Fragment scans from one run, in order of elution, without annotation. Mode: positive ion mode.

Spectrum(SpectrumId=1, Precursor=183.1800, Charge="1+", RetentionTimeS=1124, mz=np.array([70.017, 86.090, 98.107, 126.022, 127.060, 138.122, 139.130, 155.139, 156.144, 165.123]), i=np.array([7, 2, 1, 1, 12, 86, 7, 100, 12, 1]))

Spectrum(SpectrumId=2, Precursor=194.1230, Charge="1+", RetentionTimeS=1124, mz=np.array([69.952, 87.067, 98.075, 105.016, 107.137, 119.081, 125.093, 134.129, 137.026, 138.076, 147.052, 150.167, 151.053, 152.108, 153.044, 165.015, 166.134, 167.059, 175.072, 176.049, 179.057, 185.074]), i=np.array([81, 10, 12, 13, 14, 10, 14, 11, 12, 31, 9, 19, 68, 55, 23, 43, 100, 56, 74, 38, 65, 12]))

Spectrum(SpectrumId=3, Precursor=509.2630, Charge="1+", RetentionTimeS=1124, mz=np.array([179.026, 313.224, 331.214, 349.094, 367.106, 388.221, 416.228, 445.216, 455.286, 463.238, 464.130, 473.280, 474.199, 491.257, 492.244, 492.989]), i=np.array([1, 1, 1, 4, 4, 2, 3, 3, 2, 2, 1, 17, 3, 100, 20, 1]))

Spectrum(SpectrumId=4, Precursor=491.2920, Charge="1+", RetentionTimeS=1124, mz=np.array([287.038, 313.180, 321.044, 325.153, 331.229, 349.118, 350.018, 359.233, 360.225, 367.197, 368.074, 370.183, 388.225, 416.255, 437.380, 445.262, 446.321, 455.390, 463.236, 472.654, 473.297, 474.158]), i=np.array([5, 6, 4, 3, 4, 25, 3, 9, 18, 15, 3, 3, 5, 4, 5, 18, 6, 23, 10, 3, 100, 12]))

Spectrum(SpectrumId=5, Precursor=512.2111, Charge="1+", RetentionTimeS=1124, mz=np.array([183.202, 229.194, 247.168, 350.118, 366.660, 368.212, 369.061, 390.239, 418.284, 423.291, 447.201, 457.277, 465.247, 466.121, 467.207, 475.294, 476.302, 483.242, 484.143, 493.267, 494.256, 495.197]), i=np.array([2, 2, 2, 2, 2, 2, 3, 2, 3, 2, 3, 3, 5, 4, 3, 21, 8, 6, 6, 100, 30, 4]))

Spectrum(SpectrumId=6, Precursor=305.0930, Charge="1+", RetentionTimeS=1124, mz=np.array([195.059, 249.139, 259.192, 260.155, 262.240, 263.093, 276.247, 277.122, 278.077, 286.205, 287.160, 288.117, 295.054, 295.990]), i=np.array([1, 1, 1, 1, 1, 1, 3, 100, 23, 2, 3, 2, 24, 5]))

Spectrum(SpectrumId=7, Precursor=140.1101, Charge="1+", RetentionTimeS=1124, mz=np.array([55.979, 69.996, 77.086, 79.028, 80.987, 82.107, 84.052, 92.989, 94.976, 96.020, 97.089, 98.066, 105.004, 109.096, 110.148, 111.121, 112.123, 122.043, 123.066]), i=np.array([2, 2, 1, 1, 2, 2, 100, 4, 8, 13, 6, 3, 1, 4, 11, 8, 15, 98, 6]))

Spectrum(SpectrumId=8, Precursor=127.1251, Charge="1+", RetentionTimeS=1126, mz=np.array([70.077, 70.942, 72.064, 83.027, 84.019, 86.060, 98.032, 99.061, 100.085]), i=np.array([15, 5, 1, 1, 2, 3, 10, 100, 4]))

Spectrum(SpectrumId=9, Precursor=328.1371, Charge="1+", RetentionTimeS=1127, mz=np.array([241.070, 255.110, 256.080, 269.096, 270.103, 271.146, 272.118, 283.132, 284.114, 285.102, 285.853, 295.075, 296.091, 309.158, 310.143, 312.097, 313.083, 314.049]), i=np.array([1, 1, 1, 7, 6, 55, 8, 3, 100, 24, 2, 29, 6, 2, 2, 7, 18, 2]))

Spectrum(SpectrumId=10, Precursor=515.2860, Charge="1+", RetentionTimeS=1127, mz=np.array([343.289, 384.102, 385.148, 397.262, 400.145, 402.161, 403.169, 424.158, 426.195, 461.207, 469.269, 470.186, 471.156, 472.329, 479.224, 484.159, 486.265, 487.243, 488.246, 496.303, 497.237, 498.249]), i=np.array([18, 8, 8, 8, 7, 7, 14, 9, 9, 18, 10, 38, 17, 8, 40, 8, 12, 52, 39, 30, 100, 51]))

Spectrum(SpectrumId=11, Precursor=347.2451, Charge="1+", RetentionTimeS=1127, mz=np.array([194.950, 203.994, 209.018, 215.024, 232.174, 233.171, 235.154, 274.929, 286.093, 289.138, 302.082, 303.060, 305.299, 306.114, 317.280, 318.956, 328.325, 329.211, 330.103, 331.086, 342.089, 345.199]), i=np.array([6, 6, 54, 7, 10, 15, 15, 12, 9, 17, 13, 13, 15, 6, 7, 25, 10, 100, 29, 13, 6, 17]))

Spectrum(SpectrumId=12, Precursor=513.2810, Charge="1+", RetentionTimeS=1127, mz=np.array([353.978, 382.207, 388.189, 389.188, 393.161, 398.127, 399.247, 400.054, 401.097, 426.308, 457.095, 465.236, 467.104, 468.212, 469.244, 470.334, 477.249, 484.030, 485.231, 486.248, 495.256, 496.278]), i=np.array([6, 11, 7, 6, 5, 8, 6, 5, 7, 5, 8, 12, 15, 14, 16, 7, 14, 5, 25, 30, 100, 36]))

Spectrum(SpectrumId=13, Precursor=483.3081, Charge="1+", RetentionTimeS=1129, mz=np.array([175.071, 233.145, 251.136, 251.968, 291.113, 309.241, 349.218, 367.200, 407.283, 423.216, 425.296, 436.106, 437.133, 438.162, 439.288, 452.189, 454.151, 455.226, 456.059, 464.261, 465.241, 466.118]), i=np.array([92, 100, 12, 7, 53, 36, 16, 22, 6, 5, 32, 8, 10, 10, 8, 5, 13, 21, 5, 11, 32, 12]))

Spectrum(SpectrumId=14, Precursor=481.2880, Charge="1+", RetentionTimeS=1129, mz=np.array([323.235, 325.065, 351.180, 352.721, 367.134, 392.118, 406.369, 425.203, 434.138, 435.179, 436.253, 437.318, 438.152, 445.082, 446.216, 452.188, 453.173, 454.222, 462.305, 463.283, 464.160, 467.963]), i=np.array([12, 9, 13, 9, 12, 9, 10, 10, 20, 37, 54, 8, 19, 10, 14, 19, 50, 46, 28, 100, 42, 9]))

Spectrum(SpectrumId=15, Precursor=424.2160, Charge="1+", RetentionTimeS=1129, mz=np.array([265.113, 266.143, 283.132, 292.228, 293.124, 294.115, 310.157, 311.120, 312.070, 377.299, 378.207, 379.164, 380.139, 395.186, 396.201, 405.249, 406.214]), i=np.array([24, 4, 3, 3, 100, 21, 1, 33, 6, 2, 76, 22, 2, 2, 3, 2, 3]))

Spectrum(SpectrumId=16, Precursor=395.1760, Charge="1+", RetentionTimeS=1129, mz=np.array([292.198, 308.165, 309.120, 310.109, 311.059, 326.139, 327.119, 328.135, 339.127, 377.166, 378.168]), i=np.array([1, 8, 58, 100, 8, 14, 42, 4, 4, 9, 4]))

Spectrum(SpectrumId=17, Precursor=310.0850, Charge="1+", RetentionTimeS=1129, mz=np.array([211.091, 212.067, 235.170, 236.110, 239.050, 240.204, 250.100, 251.120, 254.218, 263.102, 264.090, 277.083, 278.140, 279.122, 280.164, 281.097, 282.086, 283.013, 291.066, 292.072, 293.107, 294.004]), i=np.array([10, 8, 5, 6, 4, 4, 10, 13, 7, 9, 25, 5, 15, 33, 17, 39, 100, 13, 7, 47, 51, 10]))

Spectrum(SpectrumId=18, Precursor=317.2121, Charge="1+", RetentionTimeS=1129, mz=np.array([119.096, 209.200, 210.203, 223.192, 235.152, 236.265, 247.155, 257.173, 261.158, 262.133, 263.169, 264.005, 271.186, 274.002, 275.160, 276.155, 281.161, 289.205, 290.205, 299.141, 300.146, 302.289]), i=np.array([3, 19, 3, 2, 18, 4, 3, 2, 12, 3, 6, 2, 5, 4, 11, 4, 2, 100, 28, 21, 13, 4]))

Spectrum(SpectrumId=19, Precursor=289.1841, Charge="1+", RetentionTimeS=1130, mz=np.array([143.001, 148.127, 149.088, 154.152, 170.066, 171.036, 176.092, 177.086, 193.183, 204.124, 205.168, 219.135, 221.154, 222.094, 232.141, 233.130, 234.080, 247.114, 261.224, 262.220, 271.134, 272.100]), i=np.array([6, 41, 16, 10, 12, 37, 83, 9, 8, 25, 52, 8, 54, 8, 5, 32, 8, 7, 100, 74, 7, 8]))

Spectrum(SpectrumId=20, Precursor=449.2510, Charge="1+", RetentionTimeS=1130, mz=np.array([143.035, 171.141, 172.169, 177.057, 205.095, 233.297, 279.169, 280.112, 290.101, 291.130, 318.125, 319.101, 336.174, 337.096, 346.199, 403.205, 404.213, 431.266, 432.150]), i=np.array([4, 26, 2, 1, 4, 1, 84, 10, 5, 3, 100, 17, 19, 2, 2, 12, 4, 17, 6]))

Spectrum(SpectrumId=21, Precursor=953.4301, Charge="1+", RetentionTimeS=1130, mz=np.array([431.288, 452.079, 485.192, 486.243, 523.218, 559.401, 629.222, 675.333, 676.371, 693.175, 805.512, 809.200, 812.437, 840.366, 863.259, 870.396, 908.462, 917.214, 925.410, 934.616, 935.388, 936.369]), i=np.array([3, 4, 3, 3, 11, 3, 5, 100, 25, 5, 3, 3, 9, 25, 3, 3, 3, 3, 7, 6, 22, 9]))

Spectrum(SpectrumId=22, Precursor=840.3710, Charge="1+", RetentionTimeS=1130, mz=np.array([367.263, 395.207, 396.266, 424.163, 452.213, 453.108, 453.848, 495.213, 523.280, 524.199, 554.616, 625.382, 626.329, 693.282, 694.397, 712.513, 794.447, 811.656, 812.398, 813.312, 822.402, 823.311]), i=np.array([4, 8, 4, 3, 42, 9, 3, 3, 100, 19, 3, 3, 3, 29, 14, 4, 5, 5, 34, 9, 17, 8]))

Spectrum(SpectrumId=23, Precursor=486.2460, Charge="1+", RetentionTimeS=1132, mz=np.array([232.229, 338.168, 340.151, 342.193, 412.233, 430.178, 440.229, 441.193, 458.252, 459.221, 468.164, 469.167]), i=np.array([4, 2, 2, 1, 4, 7, 6, 1, 100, 13, 15, 1]))

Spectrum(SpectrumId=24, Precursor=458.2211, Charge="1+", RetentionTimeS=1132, mz=np.array([183.142, 184.205, 214.198, 232.214, 233.154, 244.171, 251.120, 253.098, 254.124, 295.144, 326.217, 327.150, 329.122, 338.118, 396.216, 397.187, 398.176, 414.265, 416.294, 440.196, 441.206, 442.187]), i=np.array([15, 3, 2, 100, 20, 8, 2, 2, 2, 3, 2, 2, 3, 2, 5, 2, 2, 4, 3, 5, 16, 9]))

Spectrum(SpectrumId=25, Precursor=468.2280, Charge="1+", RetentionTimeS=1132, mz=np.array([212.186, 281.173, 282.092, 283.103, 297.135, 310.152, 338.140, 339.127, 352.045, 392.225, 394.166, 396.194, 412.118, 413.183, 420.140, 421.211, 422.236, 440.191, 441.171, 449.271, 450.163, 451.204]), i=np.array([15, 11, 33, 12, 9, 13, 100, 55, 9, 15, 21, 11, 61, 20, 69, 20, 21, 89, 31, 8, 24, 14]))

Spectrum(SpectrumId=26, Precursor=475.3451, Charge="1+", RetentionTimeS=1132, mz=np.array([211.243, 251.201, 287.278, 297.178, 317.332, 341.293, 353.247, 359.312, 371.258, 377.209, 389.277, 390.324, 403.334, 421.379, 422.205, 429.149, 439.315, 440.270, 447.194, 448.158, 457.357, 458.330]), i=np.array([3, 1, 2, 1, 2, 1, 4, 3, 3, 2, 12, 2, 2, 8, 1, 2, 44, 8, 2, 2, 100, 17]))

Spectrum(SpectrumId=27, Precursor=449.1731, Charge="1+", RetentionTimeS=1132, mz=np.array([263.064, 291.062, 292.029, 309.056, 320.111, 321.039, 332.187, 405.217, 421.215, 431.184, 432.156, 433.197]), i=np.array([4, 16, 3, 2, 7, 1, 2, 1, 2, 100, 38, 2]))

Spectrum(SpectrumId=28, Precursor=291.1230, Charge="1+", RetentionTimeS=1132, mz=np.array([263.094, 264.058, 281.138, 282.044]), i=np.array([100, 12, 24, 3]))

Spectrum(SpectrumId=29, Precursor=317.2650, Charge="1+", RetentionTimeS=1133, mz=np.array([207.148, 209.173, 210.185, 221.132, 223.235, 225.193, 233.137, 235.178, 236.130, 247.164, 248.141, 249.210, 261.171, 262.158, 263.167, 275.212, 276.169, 287.159, 288.180, 289.179, 302.224, 303.234]), i=np.array([11, 51, 12, 17, 20, 12, 9, 100, 19, 36, 14, 35, 67, 22, 9, 37, 14, 17, 16, 22, 48, 14]))

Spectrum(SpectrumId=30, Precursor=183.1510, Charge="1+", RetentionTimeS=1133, mz=np.array([69.977, 84.102, 86.042, 127.115, 138.150, 139.152, 141.144, 155.152, 156.093]), i=np.array([5, 1, 3, 15, 88, 5, 1, 100, 7]))

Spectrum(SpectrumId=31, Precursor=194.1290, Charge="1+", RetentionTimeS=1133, mz=np.array([69.952, 81.111, 87.041, 105.065, 105.970, 109.084, 119.111, 124.033, 133.107, 138.086, 148.101, 151.089, 152.080, 153.065, 163.160, 165.071, 166.165, 167.085, 175.158, 176.126, 179.027, 185.106]), i=np.array([83, 20, 9, 34, 10, 11, 15, 22, 17, 52, 17, 59, 53, 17, 10, 100, 98, 55, 99, 45, 64, 20]))

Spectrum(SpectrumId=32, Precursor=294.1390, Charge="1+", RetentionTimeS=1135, mz=np.array([181.052, 199.112, 209.104, 210.117, 223.178, 226.099, 227.051, 227.928, 251.067, 265.156, 276.196, 277.207]), i=np.array([6, 1, 100, 7, 4, 29, 14, 1, 5, 1, 14, 2]))

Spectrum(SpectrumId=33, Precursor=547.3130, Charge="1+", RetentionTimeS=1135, mz=np.array([277.110, 279.242, 295.324, 305.153, 349.190, 363.206, 375.334, 395.277, 417.175, 434.075, 435.280, 458.223, 502.153, 503.344, 510.295, 518.160, 519.286, 520.142, 528.273, 529.316, 530.198, 531.337]), i=np.array([23, 5, 8, 8, 12, 5, 13, 13, 10, 5, 16, 20, 15, 9, 6, 7, 7, 8, 31, 100, 31, 6]))

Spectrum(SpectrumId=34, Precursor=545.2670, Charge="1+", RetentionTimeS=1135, mz=np.array([361.023, 375.201, 399.129, 403.245, 420.037, 428.106, 432.236, 433.086, 455.083, 499.151, 500.142, 501.183, 502.221, 508.235, 509.348, 510.434, 517.265, 518.241, 527.317, 528.179, 529.259, 530.394]), i=np.array([10, 15, 10, 10, 13, 10, 16, 10, 10, 20, 15, 20, 29, 12, 19, 17, 26, 23, 100, 82, 35, 14]))

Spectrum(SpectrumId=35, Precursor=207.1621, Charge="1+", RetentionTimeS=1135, mz=np.array([123.043, 135.014, 135.964, 147.095, 149.066, 150.007, 151.074, 161.065, 162.041, 164.069, 165.017, 166.058, 178.111, 179.078, 179.987, 188.105, 189.134, 190.085, 191.010, 192.141, 193.023, 203.941]), i=np.array([6, 4, 3, 4, 6, 5, 5, 7, 9, 100, 9, 13, 23, 48, 17, 8, 27, 7, 9, 10, 4, 3]))

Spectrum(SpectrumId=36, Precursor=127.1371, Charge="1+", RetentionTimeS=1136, mz=np.array([70.025, 71.062, 82.035, 86.090, 99.119, 109.042, 110.130]), i=np.array([17, 3, 46, 2, 100, 1, 1]))

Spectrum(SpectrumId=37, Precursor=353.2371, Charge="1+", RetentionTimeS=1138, mz=np.array([173.114, 197.159, 209.146, 211.147, 225.154, 227.110, 235.178, 243.285, 245.150, 253.126, 267.271, 271.113, 272.101, 275.170, 285.209, 293.245, 297.153, 307.214, 317.265, 318.192, 335.226, 336.255]), i=np.array([1, 1, 3, 1, 3, 3, 5, 1, 5, 15, 1, 61, 7, 1, 8, 2, 4, 1, 25, 4, 100, 12]))

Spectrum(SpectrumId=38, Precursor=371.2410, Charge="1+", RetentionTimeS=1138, mz=np.array([133.078, 177.167, 227.047, 243.160, 253.279, 261.267, 277.311, 283.152, 307.193, 308.910, 311.311, 317.214, 325.247, 326.686, 335.245, 336.212, 343.201, 344.081, 352.357, 353.228, 354.209, 355.163]), i=np.array([2, 2, 2, 2, 4, 2, 1, 1, 1, 1, 2, 6, 3, 1, 44, 6, 7, 5, 1, 100, 14, 1]))

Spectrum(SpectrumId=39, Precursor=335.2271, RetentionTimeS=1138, mz=np.array([175.037, 185.129, 199.125, 209.218, 213.130, 223.104, 225.115, 227.118, 235.113, 247.032, 251.762, 253.192, 261.121, 263.100, 275.158, 279.236, 280.122, 293.265, 307.289, 317.254, 318.318]), i=np.array([1, 1, 2, 8, 2, 5, 2, 11, 6, 2, 1, 21, 3, 2, 3, 4, 1, 6, 3, 100, 10]))

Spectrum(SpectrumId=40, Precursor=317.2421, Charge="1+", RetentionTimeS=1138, mz=np.array([207.099, 209.211, 221.091, 223.132, 225.217, 235.167, 236.134, 237.156, 247.218, 248.214, 249.116, 261.191, 262.143, 263.188, 273.041, 275.254, 276.235, 288.161, 289.207, 290.141, 299.203, 302.228]), i=np.array([3, 31, 5, 6, 3, 37, 9, 5, 12, 3, 12, 19, 7, 14, 5, 13, 3, 6, 100, 29, 5, 9]))

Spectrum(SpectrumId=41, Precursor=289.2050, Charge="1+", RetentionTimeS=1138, mz=np.array([148.118, 149.064, 170.188, 171.125, 176.103, 177.074, 184.160, 204.104, 205.168, 206.203, 219.124, 221.120, 222.083, 232.287, 233.188, 234.163, 247.150, 261.217, 262.169, 270.124, 271.169, 273.171]), i=np.array([12, 8, 2, 3, 53, 10, 2, 46, 25, 5, 5, 13, 3, 3, 35, 6, 3, 100, 27, 2, 3, 3]))

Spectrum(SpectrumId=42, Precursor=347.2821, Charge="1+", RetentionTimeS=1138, mz=np.array([178.069, 178.932, 195.040, 209.060, 223.181, 236.107, 243.148, 257.914, 276.040, 287.025, 290.281, 291.174, 292.250, 292.955, 303.134, 303.956, 318.136, 320.128, 328.063, 330.263, 341.219, 342.368]), i=np.array([4, 3, 9, 3, 4, 4, 2, 2, 12, 5, 5, 100, 33, 5, 4, 3, 5, 5, 5, 6, 3, 4]))

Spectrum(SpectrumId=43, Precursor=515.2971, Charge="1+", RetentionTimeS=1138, mz=np.array([275.114, 277.212, 329.265, 343.137, 347.260, 356.087, 361.108, 402.215, 415.314, 431.383, 441.152, 460.231, 469.350, 470.245, 471.268, 479.322, 484.192, 487.286, 488.141, 496.252, 497.299, 498.275]), i=np.array([10, 7, 7, 11, 9, 7, 7, 11, 6, 6, 7, 9, 19, 39, 18, 20, 16, 34, 21, 31, 100, 60]))

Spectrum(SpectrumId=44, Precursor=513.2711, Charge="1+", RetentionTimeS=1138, mz=np.array([218.126, 329.183, 349.116, 351.052, 398.960, 416.064, 431.236, 442.508, 450.187, 451.315, 457.127, 459.303, 465.124, 467.228, 468.095, 469.237, 477.334, 478.092, 485.109, 486.271, 495.304, 496.288]), i=np.array([6, 10, 7, 9, 8, 8, 10, 9, 5, 6, 6, 7, 14, 14, 11, 7, 44, 7, 20, 18, 100, 50]))

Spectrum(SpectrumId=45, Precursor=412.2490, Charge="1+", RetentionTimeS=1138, mz=np.array([158.166, 241.216, 285.297, 319.286, 332.352, 335.334, 336.216, 337.249, 355.252, 365.197, 366.257, 367.436, 368.225, 370.171, 383.229, 384.195, 385.080, 386.072, 393.192, 394.169, 395.087, 398.055]), i=np.array([10, 14, 11, 31, 9, 15, 13, 100, 13, 35, 27, 20, 9, 17, 36, 47, 67, 16, 76, 55, 11, 10]))

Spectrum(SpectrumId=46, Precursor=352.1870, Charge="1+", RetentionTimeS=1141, mz=np.array([239.075, 266.139, 267.130, 268.126, 284.107, 285.111, 286.081, 296.070, 322.201, 334.173, 335.112]), i=np.array([2, 66, 100, 12, 38, 21, 3, 2, 5, 7, 2]))

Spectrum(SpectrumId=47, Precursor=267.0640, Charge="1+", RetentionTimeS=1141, mz=np.array([169.132, 195.087, 210.126, 211.115, 221.069, 227.182, 237.105, 238.101, 239.078, 239.983, 257.091, 258.005]), i=np.array([3, 9, 14, 9, 1, 1, 3, 8, 100, 9, 24, 3]))

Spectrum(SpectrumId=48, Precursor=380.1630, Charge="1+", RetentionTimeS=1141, mz=np.array([249.076, 266.137, 333.236, 334.235, 335.172, 336.183, 351.193, 352.163, 353.270, 361.157, 362.119]), i=np.array([2, 1, 1, 100, 27, 4, 2, 24, 6, 3, 2]))

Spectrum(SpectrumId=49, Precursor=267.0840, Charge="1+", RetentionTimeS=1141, mz=np.array([168.904, 169.924, 192.920, 194.248, 195.050, 196.126, 210.082, 211.038, 221.025, 223.140, 237.030, 238.084, 239.096, 240.170, 249.172, 249.997, 257.119, 258.054]), i=np.array([2, 1, 1, 1, 11, 2, 19, 18, 1, 1, 3, 9, 100, 7, 2, 2, 22, 4]))

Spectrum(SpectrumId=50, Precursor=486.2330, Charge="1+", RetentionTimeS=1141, mz=np.array([232.197, 233.246, 338.086, 339.050, 340.143, 342.228, 412.216, 413.168, 430.152, 431.258, 439.268, 440.159, 441.243, 457.296, 458.191, 459.205, 467.248, 468.181, 469.273]), i=np.array([5, 1, 3, 2, 2, 2, 4, 1, 10, 1, 1, 8, 2, 3, 100, 25, 3, 20, 3]))

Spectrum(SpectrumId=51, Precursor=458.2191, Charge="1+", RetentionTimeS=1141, mz=np.array([183.045, 232.128, 233.110, 244.139, 285.174, 297.100, 314.224, 373.167, 374.144, 388.159, 395.442, 412.299, 413.207, 414.132, 415.275, 416.181, 429.350, 430.242, 439.081, 440.213, 441.150, 442.244]), i=np.array([14, 100, 19, 15, 4, 7, 4, 38, 13, 4, 5, 5, 5, 4, 5, 14, 5, 4, 7, 8, 22, 12]))

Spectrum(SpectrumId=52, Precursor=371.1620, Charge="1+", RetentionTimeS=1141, mz=np.array([211.139, 211.906, 238.144, 239.033, 257.008, 325.221, 327.078, 343.098, 344.176, 344.816, 353.125]), i=np.array([1, 1, 16, 7, 1, 2, 2, 100, 26, 4, 3]))

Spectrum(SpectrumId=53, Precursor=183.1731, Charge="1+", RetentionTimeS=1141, mz=np.array([70.009, 84.071, 86.062, 127.125, 138.138, 139.162, 155.184, 156.098]), i=np.array([6, 1, 2, 12, 89, 5, 100, 9]))

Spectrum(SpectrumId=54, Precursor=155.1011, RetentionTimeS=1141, mz=np.array([69.938, 111.065, 126.153, 127.112, 136.908, 138.150, 138.999, 139.995, 150.033, 151.019]), i=np.array([2, 2, 2, 2, 1, 100, 21, 1, 4, 1]))

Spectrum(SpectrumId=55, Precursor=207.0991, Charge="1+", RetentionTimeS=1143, mz=np.array([123.107, 135.054, 136.037, 147.103, 149.019, 151.063, 152.049, 159.973, 161.117, 162.088, 163.139, 164.082, 165.080, 177.013, 177.996, 179.043, 179.994, 188.056, 189.047, 192.022, 200.086, 202.127]), i=np.array([7, 3, 10, 5, 8, 5, 4, 3, 6, 9, 7, 100, 18, 6, 30, 39, 6, 15, 10, 7, 5, 4]))

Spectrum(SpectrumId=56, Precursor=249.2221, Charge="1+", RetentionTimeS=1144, mz=np.array([80.083, 94.096, 136.165, 137.131, 154.191, 181.116, 193.091, 194.062, 204.206, 221.204, 222.200]), i=np.array([11, 1, 100, 7, 5, 2, 13, 2, 2, 17, 3]))

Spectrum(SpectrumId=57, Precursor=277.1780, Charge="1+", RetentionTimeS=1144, mz=np.array([135.138, 149.089, 161.009, 163.058, 175.117, 177.123, 179.122, 185.213, 189.163, 193.013, 207.192, 217.099, 221.169, 231.171, 235.144, 241.212, 248.273, 249.212, 250.137, 258.102, 259.198, 260.027]), i=np.array([6, 5, 3, 4, 6, 4, 5, 4, 5, 4, 7, 7, 21, 7, 4, 12, 7, 100, 7, 3, 32, 5]))

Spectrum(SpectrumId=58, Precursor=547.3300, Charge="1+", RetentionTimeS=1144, mz=np.array([277.282, 279.121, 291.101, 295.155, 322.332, 363.332, 375.229, 395.229, 416.186, 433.189, 435.319, 459.278, 502.272, 511.205, 518.223, 519.393, 520.233, 528.255, 529.303, 530.302, 531.199, 547.335]), i=np.array([13, 9, 5, 6, 7, 6, 18, 6, 7, 5, 13, 5, 9, 5, 8, 8, 18, 12, 100, 39, 9, 24]))

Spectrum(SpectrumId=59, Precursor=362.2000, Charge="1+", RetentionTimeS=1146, mz=np.array([263.137, 281.179, 291.106, 292.045, 309.087, 310.055, 344.125, 345.112]), i=np.array([6, 1, 100, 16, 11, 2, 8, 1]))

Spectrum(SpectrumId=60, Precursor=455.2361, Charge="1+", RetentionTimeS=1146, mz=np.array([198.045, 214.147, 241.136, 242.069, 243.067, 254.093, 255.093, 322.151, 369.094, 370.177, 381.119, 382.170, 385.146, 386.214, 387.157, 388.085, 399.160, 400.155, 427.230, 428.219, 437.194, 438.202]), i=np.array([7, 7, 25, 22, 7, 92, 14, 20, 30, 12, 18, 7, 9, 7, 94, 21, 64, 16, 40, 12, 100, 32]))

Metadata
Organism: Trichophyton erinacei
MS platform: Orbitrap Fusion
Study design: Culture broth extracts of the dermatophyte Trichophyton erinacei type strain were profiled by LC-MS and molecular networking to detect beta-lactam antibiotics. A pure penicillin G standard was run for comparison.
Sample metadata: strain: IMI 101051; medium: Sabouraud dextrose broth; material: culture broth extract; extract: HP-20 resin, acetone eluate
Study: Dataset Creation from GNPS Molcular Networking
